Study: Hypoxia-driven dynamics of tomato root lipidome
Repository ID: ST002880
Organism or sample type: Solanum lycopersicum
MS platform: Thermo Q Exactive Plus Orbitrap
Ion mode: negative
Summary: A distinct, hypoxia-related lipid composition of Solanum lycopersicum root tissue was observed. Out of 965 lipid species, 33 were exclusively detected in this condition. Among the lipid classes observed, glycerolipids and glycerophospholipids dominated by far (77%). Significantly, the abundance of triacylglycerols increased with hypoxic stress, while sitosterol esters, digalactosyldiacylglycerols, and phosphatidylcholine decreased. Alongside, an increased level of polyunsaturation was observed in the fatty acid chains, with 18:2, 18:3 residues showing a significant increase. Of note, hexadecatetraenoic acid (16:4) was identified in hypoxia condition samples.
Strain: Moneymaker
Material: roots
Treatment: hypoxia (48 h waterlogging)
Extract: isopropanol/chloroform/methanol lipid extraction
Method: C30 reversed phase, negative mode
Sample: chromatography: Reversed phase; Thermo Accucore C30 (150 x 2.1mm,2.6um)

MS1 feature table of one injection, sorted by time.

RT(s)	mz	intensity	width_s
494	193.9306	7.4e4	14
495	117.9177	5.3e5	7
495	655.4430	4.9e5	19
495	113.9876	4.2e5	23
495	605.4062	2.8e5	17
495	115.9152	1.2e5	49
495	116.9237	8.9e4	14
495	832.5353	6.5e4	7
500	118.9351	1.6e5	245
501	707.4044	5.2e4	12
503	580.3623	1.6e5	12
504	522.3565	5.6e5	10
506	210.9159	1.3e5	79
506	160.9900	9.1e4	133
506	206.8827	8.0e4	75
506	198.9412	6.0e4	10
508	825.4561	1.6e5	8
508	923.5059	1.5e5	11
508	198.8637	1.3e5	324
508	734.4771	1.2e5	10
509	112.9459	1.3e5	34
509	158.9680	9.3e4	41
511	112.9802	1.2e5	34
511	514.3830	5.6e4	16
512	744.4824	7.6e4	9
514	193.9307	6.7e4	91
514	159.9818	6.4e4	115
515	641.4636	1.4e5	9
517	327.2906	1.6e5	16
517	729.1786	8.3e4	6
517	840.5396	7.9e4	22
519	513.3796	1.5e5	17
520	704.4300	3.8e5	16
520	144.8669	6.5e4	63
520	112.9977	5.3e4	27
522	117.9237	1.4e5	16
522	567.3671	5.3e4	19
526	158.8921	6.6e4	20
528	399.3481	1.5e5	13
528	115.9603	1.2e5	55
528	695.4741	7.9e4	6
528	144.9792	7.5e4	57
530	260.8990	1.2e5	78
530	115.9156	1.1e5	46
530	332.8553	5.4e4	21
531	226.9781	4.0e5	72
531	542.1645	1.7e5	11
531	158.9092	1.2e5	56
531	115.9592	1.1e5	17
531	158.9811	1.1e5	25
531	430.1918	8.0e4	6
531	144.9278	7.9e4	16
531	274.8959	7.9e4	166
531	335.8562	7.7e4	47
531	294.9503	5.6e4	22
533	114.9327	5.3e5	17
533	259.9007	4.2e5	337
533	201.8584	2.3e5	339
533	256.9063	1.9e5	254
533	112.9883	1.3e5	33
533	752.4871	6.1e4	22
534	112.9803	1.6e5	53
534	794.4978	1.6e5	16
534	336.8557	1.5e5	95
534	115.9154	1.2e5	66
534	334.8547	1.1e5	61
534	330.8570	1.0e5	19
534	333.8560	9.9e4	52
534	338.8578	7.6e4	19
534	280.8983	6.7e4	14
534	202.8567	5.7e4	17
534	249.1318	5.2e4	5
536	429.1895	2.7e5	13
536	160.9173	2.0e5	242
536	283.2644	1.6e5	14
536	248.9603	1.4e5	13
536	528.3987	1.3e5	16
536	159.0394	1.1e5	33
536	329.2699	1.0e5	16
536	399.1846	5.7e4	8
538	593.4059	2.3e5	8
538	224.8799	2.0e5	16
538	158.9813	1.4e5	16
538	116.9238	7.8e4	27
538	189.8882	7.6e4	19
538	116.9313	7.1e4	24
538	426.1927	6.8e4	11
538	192.8897	6.5e4	22
538	144.9164	6.5e4	28
538	827.4723	5.8e4	10
538	144.9281	5.4e4	20
538	629.1265	5.3e4	16
539	190.8876	2.0e5	16
539	643.1785	1.9e5	26
539	158.9676	1.6e5	33
539	188.8870	1.4e5	21
539	101.9227	1.3e5	42
539	158.9690	1.2e5	25
539	176.9123	8.1e4	18
539	116.8860	6.6e4	113
